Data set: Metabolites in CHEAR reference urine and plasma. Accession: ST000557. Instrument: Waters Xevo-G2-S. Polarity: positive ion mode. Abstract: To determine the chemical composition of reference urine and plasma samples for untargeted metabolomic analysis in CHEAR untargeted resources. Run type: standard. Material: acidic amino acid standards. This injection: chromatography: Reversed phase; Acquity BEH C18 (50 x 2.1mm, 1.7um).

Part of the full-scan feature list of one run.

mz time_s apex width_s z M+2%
726.162 320 5.8e2 6 - -
129.069 320 4.6e2 7 - -
139.022 320 3.5e2 9 - -
238.053 321 6.5e2 9 - -
251.080 321 6.0e2 9 - -
236.938 324 8.1e2 20 - -
296.051 324 7.4e2 7 - -
525.105 324 6.9e2 14 - -
194.115 325 9.7e2 11 - -
186.949 325 8.4e2 8 - -
390.075 325 2.8e2 5 - -
172.110 326 1.1e3 11 - -
221.015 326 5.6e2 9 - -
255.945 326 5.0e2 6 - -
141.961 327 8.4e2 14 - -
569.082 327 5.2e2 21 - -
420.149 327 3.7e2 5 - -
186.958 328 8.1e2 13 - -
272.021 328 6.3e2 5 - -
174.955 328 5.9e2 26 - -
378.115 328 5.5e2 6 - -
350.985 328 3.9e2 5 - -
111.017 329 8.0e2 14 - -
502.116 329 6.8e2 10 - -
156.076 329 6.6e2 16 - -
547.090 329 3.6e2 11 - -
169.087 330 9.2e2 17 - -
171.100 330 7.8e2 7 - -
523.067 331 6.3e2 26 - -
168.015 331 5.5e2 19 - -
81.521 332 5.0e2 24 - -
523.088 333 8.9e2 18 - -
519.108 333 7.7e2 19 - -
143.992 333 6.2e2 10 - -
239.065 333 5.4e2 11 - -
259.021 334 9.3e2 9 - -
251.084 334 8.2e2 8 - -
186.968 334 4.6e2 9 - -
292.034 334 2.8e2 7 - -
268.020 335 1.1e3 5 - -
337.104 335 9.6e2 9 - -
239.056 335 4.0e2 6 - -
522.079 336 6.7e2 9 - -
537.048 336 5.8e2 13 - -
505.070 336 5.6e2 8 - -
123.050 336 4.8e2 21 - -
842.088 336 4.5e2 11 - -
104.108 336 4.5e2 10 - -
338.122 336 3.5e2 9 - -
140.066 336 3.1e2 10 - -
254.080 337 5.2e2 13 - -
291.024 337 4.7e2 5 - -
438.109 337 3.5e2 10 - -
492.002 337 3.4e2 5 - -
171.006 337 3.3e2 11 - -
254.060 338 1.0e3 16 - -
541.060 338 8.2e2 17 - -
268.024 338 7.3e2 6 - -
528.997 338 7.2e2 10 - -
102.536 338 7.1e2 25 - -
505.036 338 5.8e2 15 - -
255.940 338 5.4e2 17 - -
525.114 338 5.1e2 5 - -
167.078 338 4.1e2 8 - -
539.040 339 9.9e2 7 - -
571.081 339 9.0e2 12 - -
288.047 339 7.6e2 10 - -
573.079 339 7.3e2 9 - -
573.015 340 1.1e3 10 - -
527.991 340 9.1e2 8 - -
327.974 340 7.0e2 19 - -
531.002 340 5.1e2 22 - -
571.091 340 4.4e2 8 - -
408.069 340 4.4e2 4 - -
332.021 340 2.5e2 6 - -
487.099 341 9.1e2 18 - -
572.064 341 8.0e2 10 - -
90.532 341 3.6e2 14 - -
565.113 341 3.6e2 6 - -
503.119 341 3.1e2 7 - -
574.041 342 8.5e2 13 - -
541.071 342 7.4e2 12 - -
184.986 342 5.6e2 6 - -
574.074 342 5.4e2 8 - -
502.106 342 5.4e2 8 - -
537.073 342 3.6e2 8 - -
572.016 342 3.0e2 10 - -
143.996 343 8.5e2 5 - -
407.045 343 6.3e2 8 - -
104.110 343 4.2e2 7 - -
276.039 343 3.1e2 8 - -
118.094 344 7.9e2 9 - -
575.046 344 7.1e2 8 - -
154.060 344 6.3e2 10 - -
493.027 344 5.3e2 26 - -
297.030 344 5.1e2 7 - -
587.044 344 4.7e2 17 - -
167.070 344 4.7e2 6 - -
501.085 344 4.4e2 7 - -
288.909 345 6.9e2 17 - -
259.024 345 6.7e2 5 - -
141.962 345 6.5e2 4 - -
252.216 345 5.9e2 12 - -
301.072 345 4.9e2 5 - -
383.089 345 4.1e2 7 - -
494.029 345 3.9e2 13 - -
278.896 345 3.6e2 8 - -
176.952 345 2.3e2 7 - -
519.041 346 9.7e2 11 - -
289.025 346 9.7e2 17 - -
408.062 346 8.4e2 13 - -
541.048 346 8.0e2 10 - -
573.010 346 6.9e2 5 - -
531.998 346 6.0e2 16 - -
131.533 346 5.5e2 8 - -
541.013 346 5.5e2 6 - -
292.014 346 4.9e2 9 - -
585.013 346 3.6e2 12 - -
140.995 346 3.1e2 10 - -
567.021 346 2.8e2 12 - -
254.064 347 9.7e2 11 - -
437.108 347 8.8e2 11 - -
577.035 347 5.0e2 5 - -
174.960 347 5.0e2 8 - -
238.051 347 5.0e2 11 - -
409.064 347 4.5e2 17 - -
139.017 347 4.0e2 12 - -
194.108 347 3.9e2 6 - -
288.934 347 3.8e2 6 - -
273.018 347 3.7e2 10 - -
186.955 348 1.1e3 14 - -
104.108 348 6.1e2 26 - -
569.069 348 6.1e2 20 - -
517.059 348 5.5e2 14 - -
205.064 348 5.1e2 12 - -
413.092 348 4.0e2 9 - -
547.103 348 2.4e2 6 - -
253.057 349 1.1e3 13 - -
585.039 349 9.2e2 23 - -
296.013 349 8.6e2 9 - -
509.997 349 7.9e2 8 - -
407.057 349 7.8e2 17 - -
184.979 349 5.7e2 11 - -
229.126 349 5.2e2 8 - -
227.114 349 4.5e2 7 - -
144.994 349 4.5e2 9 - -
160.088 350 9.3e2 23 - -
141.958 350 7.4e2 43 - -
439.099 350 5.4e2 10 - -
541.082 350 5.3e2 26 - -
126.990 350 3.6e2 7 - -
423.099 351 7.9e2 13 - -
90.527 351 7.4e2 19 - -
239.067 351 4.6e2 9 - -
133.066 351 4.5e2 17 - -
108.069 351 3.8e2 13 - -
288.007 352 1.1e3 9 - -
505.059 352 8.9e2 10 - -
140.048 352 6.9e2 7 - -
158.000 352 5.0e2 13 - -
123.047 352 4.0e2 7 - -
234.059 354 6.5e2 7 - -
471.078 355 7.6e2 7 - -
90.525 355 6.4e2 19 - -
127.054 355 6.2e2 4 - -
126.048 355 6.1e2 7 - -
268.016 355 6.0e2 8 - -
423.080 355 5.5e2 5 - -
186.091 355 5.5e2 12 - -
275.040 355 4.6e2 9 - -
539.030 355 4.5e2 8 - -
142.065 355 4.4e2 7 - -
525.080 355 4.1e2 10 - -
252.210 355 3.5e2 7 - -
863.163 355 3.1e2 5 - -
272.037 356 9.7e2 7 - -
169.088 356 8.2e2 9 - -
129.070 356 7.8e2 7 - -
197.108 356 7.2e2 7 - -
558.016 356 7.1e2 10 - -
517.049 356 5.8e2 6 - -
410.097 356 5.7e2 5 - -
269.051 356 5.0e2 9 - -
925.186 356 5.0e2 5 - -
289.025 356 4.9e2 7 - -
154.992 356 3.9e2 9 - -
139.979 356 3.4e2 9 - -
539.075 357 1.1e3 7 - -
167.070 357 6.3e2 5 - -
130.066 357 5.8e2 8 - -
477.091 358 1.0e3 5 - -
254.068 358 9.8e2 8 - -
573.038 358 6.7e2 8 - -
171.096 358 6.6e2 10 - -
539.058 358 5.1e2 9 - -
131.531 358 4.8e2 7 - -
528.029 359 8.2e2 5 - -
557.002 359 7.5e2 9 - -
272.015 359 6.2e2 14 - -
511.985 359 4.8e2 14 - -
